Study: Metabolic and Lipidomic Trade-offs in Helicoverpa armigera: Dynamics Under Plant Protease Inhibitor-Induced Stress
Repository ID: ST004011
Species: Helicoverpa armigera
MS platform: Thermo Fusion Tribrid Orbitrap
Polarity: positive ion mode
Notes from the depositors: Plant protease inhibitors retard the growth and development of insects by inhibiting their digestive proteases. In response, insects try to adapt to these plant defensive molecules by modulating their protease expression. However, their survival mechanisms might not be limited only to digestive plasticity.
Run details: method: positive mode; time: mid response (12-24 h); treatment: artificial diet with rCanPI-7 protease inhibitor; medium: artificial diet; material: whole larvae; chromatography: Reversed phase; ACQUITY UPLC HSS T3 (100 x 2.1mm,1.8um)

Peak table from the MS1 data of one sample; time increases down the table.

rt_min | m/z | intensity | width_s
12.88 | 657.543 | 1.9e5 | 11
12.88 | 567.534 | 1.4e5 | 9
12.91 | 620.597 | 7.8e5 | 11
12.91 | 608.598 | 7.1e5 | 13
12.91 | 593.598 | 6.9e5 | 15
12.91 | 1188.033 | 6.3e5 | 9
12.91 | 295.263 | 3.2e5 | 22
12.91 | 668.655 | 3.1e5 | 13
12.91 | 890.744 | 2.5e5 | 29
12.91 | 721.594 | 1.6e5 | 17
12.91 | 670.634 | 1.4e5 | 11
12.91 | 1183.079 | 1.4e5 | 7
12.91 | 852.728 | 1.2e5 | 15
12.91 | 756.505 | 1.0e5 | 21
12.91 | 630.580 | 7.6e4 | 15
12.94 | 687.514 | 1.2e6 | 17
12.94 | 597.545 | 1.1e6 | 11
12.94 | 341.305 | 8.7e5 | 13
12.94 | 313.273 | 6.8e5 | 13
12.94 | 635.501 | 6.1e5 | 15
12.94 | 602.587 | 5.7e5 | 13
12.94 | 908.733 | 5.5e5 | 13
12.94 | 716.640 | 4.3e5 | 15
12.94 | 590.587 | 2.4e5 | 11
12.94 | 882.717 | 1.8e5 | 17
12.94 | 677.486 | 1.5e5 | 26
12.94 | 876.764 | 8.3e4 | 13
12.97 | 791.662 | 9.7e5 | 17
12.97 | 605.550 | 6.4e5 | 13
12.97 | 758.222 | 5.7e5 | 11
12.97 | 623.561 | 4.2e5 | 11
12.97 | 508.545 | 2.8e5 | 11
12.97 | 391.284 | 1.4e5 | 82
12.97 | 311.185 | 1.3e5 | 43
12.97 | 203.657 | 7.2e4 | 13
13.00 | 642.567 | 2.7e5 | 20
13.00 | 661.517 | 1.8e5 | 13
13.00 | 980.768 | 1.4e5 | 17
13.00 | 923.774 | 1.2e5 | 13
13.00 | 806.687 | 1.1e5 | 13
